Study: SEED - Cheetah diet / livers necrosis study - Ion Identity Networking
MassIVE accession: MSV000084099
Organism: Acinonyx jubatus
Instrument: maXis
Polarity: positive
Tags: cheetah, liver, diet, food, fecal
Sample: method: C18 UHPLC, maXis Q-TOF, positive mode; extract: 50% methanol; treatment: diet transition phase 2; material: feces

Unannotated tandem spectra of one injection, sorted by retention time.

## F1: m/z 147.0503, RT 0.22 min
84.082/100
86.098/29
72.082/20
84.960/12
85.084/9
68.983/8
112.113/7
86.994/6
87.099/5
105.003/5
69.070/4
118.040/3
128.020/3
70.065/3

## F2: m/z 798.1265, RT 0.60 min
177.102/100
160.076/93
159.092/24
161.078/15
178.107/14
622.028/8
132.082/7
148.077/6
142.063/5
705.970/5
160.051/5

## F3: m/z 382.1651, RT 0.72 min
184.028/100
202.039/93
220.049/25
283.097/13
156.033/10
84.960/10
174.044/6
185.032/6
203.042/5
301.108/5
138.022/5
192.052/3
221.053/2
255.102/2

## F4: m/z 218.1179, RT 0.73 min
122.058/100
137.059/23
156.035/20
174.046/16
138.022/15
146.066/14
128.056/13
119.049/13
156.011/7
84.962/7
172.004/6
130.063/5
174.023/5
192.058/5

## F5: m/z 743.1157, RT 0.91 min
622.030/100
105.070/17
623.031/15
122.098/13
644.008/7
123.100/3
624.042/2
106.073/2

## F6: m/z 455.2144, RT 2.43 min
223.071/100
195.078/64
116.072/12
224.074/11
294.145/10
322.140/9
196.078/9
232.142/5
122.062/4
213.085/4
133.073/4
117.075/3
295.152/3
70.066/3

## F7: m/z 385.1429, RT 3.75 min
180.103/100
124.076/19
260.129/17
181.103/9
259.129/7
383.202/6
258.133/4
130.067/4
261.136/4
303.167/3

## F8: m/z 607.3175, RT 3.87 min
343.165/100
607.312/36
344.170/30
464.220/17
503.161/12
589.302/11
483.242/11
466.226/11
465.227/8
485.154/7
466.190/5
482.228/4
468.234/4
504.161/4

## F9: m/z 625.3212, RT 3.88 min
622.029/100
623.032/29
540.006/12
477.989/6
558.016/5
455.989/3
475.998/3
393.972/3
541.013/2
413.979/2

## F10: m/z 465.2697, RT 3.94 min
344.173/100
465.269/60
241.130/36
170.093/27
343.165/24
285.160/23
345.178/20
197.140/12
224.105/9
206.092/6
126.101/6
109.077/5
447.257/5
180.110/4

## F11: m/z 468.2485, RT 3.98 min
344.173/100
345.179/16
343.166/13
285.162/10
468.250/9
170.094/6
342.160/5
241.129/5
465.272/5
346.181/3
269.127/3
281.131/2
150.055/2
347.165/2

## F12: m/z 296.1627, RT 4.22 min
124.076/100
285.160/54
125.083/37
110.061/34
211.126/29
164.071/26
283.141/22
286.161/17
136.074/16
212.131/16
271.144/15
269.129/13
225.139/13
96.082/13

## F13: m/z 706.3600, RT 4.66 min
458.208/100
706.360/65
459.212/27
460.213/9
583.289/8
644.010/7
582.284/6
343.169/5

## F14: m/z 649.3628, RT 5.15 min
234.113/100
235.117/16
359.199/16
192.100/10
236.126/7
218.116/6
343.166/6
337.106/4
360.201/4
174.093/4
506.271/3
399.192/3
591.324/3

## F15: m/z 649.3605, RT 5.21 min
234.114/100
359.195/29
235.115/20
192.104/14
236.127/8
507.266/8
218.121/8
399.190/8
238.113/8
506.274/7
360.197/6
343.167/5
124.077/5

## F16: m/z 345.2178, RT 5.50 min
285.197/100
180.101/41
219.075/26
284.201/26
345.219/26
146.059/23
206.070/19
286.201/16
147.055/15
161.070/14
216.068/14
162.057/10
198.093/9
329.119/9

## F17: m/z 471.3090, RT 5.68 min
469.295/100
471.307/58
109.098/8
159.114/6
145.103/5

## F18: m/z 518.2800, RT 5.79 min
465.252/100
447.243/94
429.230/76
466.255/29
430.238/26
448.247/16
411.222/16
431.246/9
467.260/7
449.254/6
413.267/4
309.257/4
483.263/3
412.222/3

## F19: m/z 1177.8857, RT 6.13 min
357.280/100
358.283/26
375.290/18
785.593/14
786.597/7
339.269/6
376.293/5
359.286/3
767.583/3
393.301/2

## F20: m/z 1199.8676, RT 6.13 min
415.283/100
413.267/37
416.286/26
807.575/17
433.293/14
414.270/10
808.578/9
417.289/4
434.296/3
809.580/2

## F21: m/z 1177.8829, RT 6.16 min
357.280/100
358.283/32
373.274/22
355.264/18
375.289/17
374.279/11
785.585/7
359.286/6
784.585/6
783.577/6
339.271/6
376.296/6
356.270/5
340.275/3

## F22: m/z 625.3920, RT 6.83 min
622.029/100
623.033/26
540.007/13
625.393/12
477.989/6
558.019/4
475.995/3
393.972/3
455.990/3
413.977/3
541.009/3
415.975/2

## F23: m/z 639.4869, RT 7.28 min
357.232/100
339.222/74
375.241/34
639.486/22
358.234/17
340.227/16
321.206/15
376.246/7
345.238/5
359.240/4
311.293/4
341.229/3
343.218/3
377.251/3

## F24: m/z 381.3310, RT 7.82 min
381.330/100
129.048/20
363.319/20
145.043/18
111.039/16
131.027/10
113.017/8
347.289/5
127.030/4

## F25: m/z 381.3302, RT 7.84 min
381.330/100
129.049/29
145.043/20
111.038/19
127.035/14
363.318/7
130.047/6
347.288/5

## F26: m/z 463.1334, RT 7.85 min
225.043/100
299.062/64
223.065/61
281.052/54
300.063/21
207.031/20
282.052/18
226.049/17
285.010/13
355.067/12
224.065/11
227.044/11
301.061/9
266.999/9

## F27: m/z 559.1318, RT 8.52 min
559.130/100
223.064/6
357.068/6
283.049/6
225.061/5
301.057/5
227.042/4
287.006/4
373.099/3
355.068/3
226.044/3
358.070/3
224.067/2
281.052/2

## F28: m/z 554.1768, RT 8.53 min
551.636/100
223.064/89
355.070/85
285.010/58
550.627/53
299.061/51
281.051/41
356.070/36
225.043/34
371.103/29
300.064/29
311.294/26
357.066/25
552.640/25

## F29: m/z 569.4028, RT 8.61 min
569.400/100
569.528/11
569.313/4

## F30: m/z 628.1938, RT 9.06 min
355.070/100
223.064/47
356.071/40
285.010/33
299.063/29
225.042/21
359.028/20
357.067/18
266.998/18
371.099/18
281.051/17
341.017/17
300.065/12
224.066/11

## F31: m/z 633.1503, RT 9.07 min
633.149/100
357.068/10
355.069/6
223.064/6
356.072/5
301.062/5
358.066/4
285.012/4
299.065/3
300.061/3
224.065/3
225.058/3
287.007/3
373.099/2

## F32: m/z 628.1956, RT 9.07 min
355.070/100
223.064/51
356.071/39
299.061/38
285.009/30
357.068/23
281.050/23
371.102/20
225.045/17
359.031/17
267.000/14
286.011/10
300.060/10
73.047/10

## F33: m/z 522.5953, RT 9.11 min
522.596/100
184.886/6
190.901/5

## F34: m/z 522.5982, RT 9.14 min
522.598/100
268.307/5

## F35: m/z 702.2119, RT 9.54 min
355.071/100
223.064/41
299.063/38
356.072/32
359.028/29
429.090/28
371.102/24
285.011/22
281.052/22
357.070/17
341.019/15
300.063/13
430.088/12
266.998/12

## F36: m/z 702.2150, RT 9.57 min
355.070/100
299.063/48
223.064/41
359.030/37
356.071/36
285.010/23
429.087/21
341.020/20
371.103/20
357.066/19
281.053/17
430.091/12
266.999/12
361.026/12

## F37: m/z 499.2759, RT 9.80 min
499.274/100
497.384/10
284.809/9
162.906/6
455.311/5

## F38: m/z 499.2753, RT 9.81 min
499.274/100
284.814/6
497.373/4
285.817/4
162.908/4

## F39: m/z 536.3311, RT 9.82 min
282.279/100
365.167/57
309.104/54
253.043/42
499.277/22
299.306/21
283.284/17
281.292/14
408.784/13
366.171/9
254.045/8
381.803/7
421.242/6
184.889/6

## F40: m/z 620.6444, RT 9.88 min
540.007/100
477.990/36
558.017/33
455.988/22
475.994/20
393.973/18
415.973/13
413.978/13
541.011/11
331.955/11
351.959/8
289.944/6
269.936/5
457.987/4

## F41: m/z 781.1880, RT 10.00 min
781.188/100
355.072/14
357.065/13
356.072/10
299.061/5
361.026/5
301.059/5
285.010/5
372.102/4
223.063/4
300.063/4
341.019/4
358.069/4
431.087/4

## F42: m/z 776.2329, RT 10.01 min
355.070/100
371.101/40
299.062/36
356.072/34
223.063/31
359.030/30
429.090/27
357.067/25
285.011/18
341.016/16
281.051/15
372.101/14
445.118/12
167.056/11

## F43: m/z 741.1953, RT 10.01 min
299.062/100
281.052/59
359.029/55
149.045/45
300.064/32
341.019/31
239.095/26
167.056/26
415.037/25
221.085/24
147.067/23
225.043/23
429.087/20
355.070/19

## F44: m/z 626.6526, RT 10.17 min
623.034/100
624.033/61
541.014/19
478.994/9
476.994/8
625.033/7
539.995/7
559.015/7
190.905/6
542.010/6
622.035/5
223.060/4
284.810/4
394.980/4

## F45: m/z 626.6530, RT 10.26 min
623.030/100
624.033/61
541.012/12
190.901/8
625.035/8
542.015/7
478.989/7
622.035/5
394.979/4
559.020/4
331.959/3
476.994/3
395.972/3
624.368/3

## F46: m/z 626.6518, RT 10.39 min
623.033/100
624.031/60
541.010/16
542.007/9
415.976/6
625.047/6
190.902/5
341.011/5
456.982/4
560.023/4
394.976/4
395.978/4
332.944/4
357.151/4

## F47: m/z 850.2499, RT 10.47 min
355.071/100
371.102/33
356.072/32
299.062/28
359.030/25
223.064/21
429.087/21
357.069/18
281.051/16
285.010/14
341.019/14
372.101/12
445.118/12
373.093/11

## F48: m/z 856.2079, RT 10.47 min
856.208/100
357.068/30
355.071/23
356.068/17
358.068/13
301.062/10
373.100/10
431.087/9
372.103/9
299.062/8
371.101/7
359.066/7
285.011/6
300.068/6

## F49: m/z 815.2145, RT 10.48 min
355.068/100
299.063/44
239.095/41
359.028/31
356.072/30
285.010/21
281.051/21
221.085/20
225.043/19
149.045/18
147.064/15
357.065/14
167.056/13
300.064/12

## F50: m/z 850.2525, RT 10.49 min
355.070/100
356.071/34
299.062/32
371.101/25
285.012/24
359.028/23
429.089/21
223.063/20
357.067/20
281.052/17
341.019/15
149.046/10
360.031/9
430.091/9

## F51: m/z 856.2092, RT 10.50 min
856.206/100
356.070/33
355.069/33
357.070/31
360.036/14
281.052/13
361.035/11
358.064/11
431.091/11
223.065/11
190.904/11
430.086/11
447.121/11
359.068/10

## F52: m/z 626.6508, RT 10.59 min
623.031/100
624.032/70
625.039/14
513.256/10
541.013/10
559.020/8
542.012/7
560.022/7
540.010/6
477.993/6
269.938/6
401.134/5
190.903/5
475.996/5

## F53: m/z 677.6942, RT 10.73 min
677.692/100
270.315/39
166.124/37
242.286/31
184.132/30
435.433/13
407.396/13
408.386/13
138.128/9
243.292/7
436.413/6
167.125/5
675.466/5
437.424/5

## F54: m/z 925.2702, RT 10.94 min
355.071/100
429.088/37
371.100/36
356.071/29
299.063/28
359.030/23
357.069/20
922.010/18
223.064/15
445.122/14
372.102/13
341.019/11
430.088/11
281.052/11

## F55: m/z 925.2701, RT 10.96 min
355.070/100
359.030/53
371.102/46
429.089/36
356.071/32
299.062/30
922.009/23
445.121/20
357.067/19
223.063/18
285.009/17
430.091/15
372.104/15
341.019/15

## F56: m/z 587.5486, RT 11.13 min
587.550/100
80.949/10

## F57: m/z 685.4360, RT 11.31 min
685.436/100
683.534/1

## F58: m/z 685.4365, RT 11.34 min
685.436/100

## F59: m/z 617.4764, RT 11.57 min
559.517/100
560.523/30
540.006/15
561.527/8
615.580/7
477.994/3
413.983/3
476.006/2
455.975/2

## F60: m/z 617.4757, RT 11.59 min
559.519/100
560.523/37
540.006/10
561.524/9
615.580/9
477.991/4
475.994/4
393.977/3
455.989/2
558.008/2
331.955/2

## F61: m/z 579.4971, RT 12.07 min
579.500/100
80.949/12
216.922/7
576.409/6
577.276/5
577.378/5
184.889/4
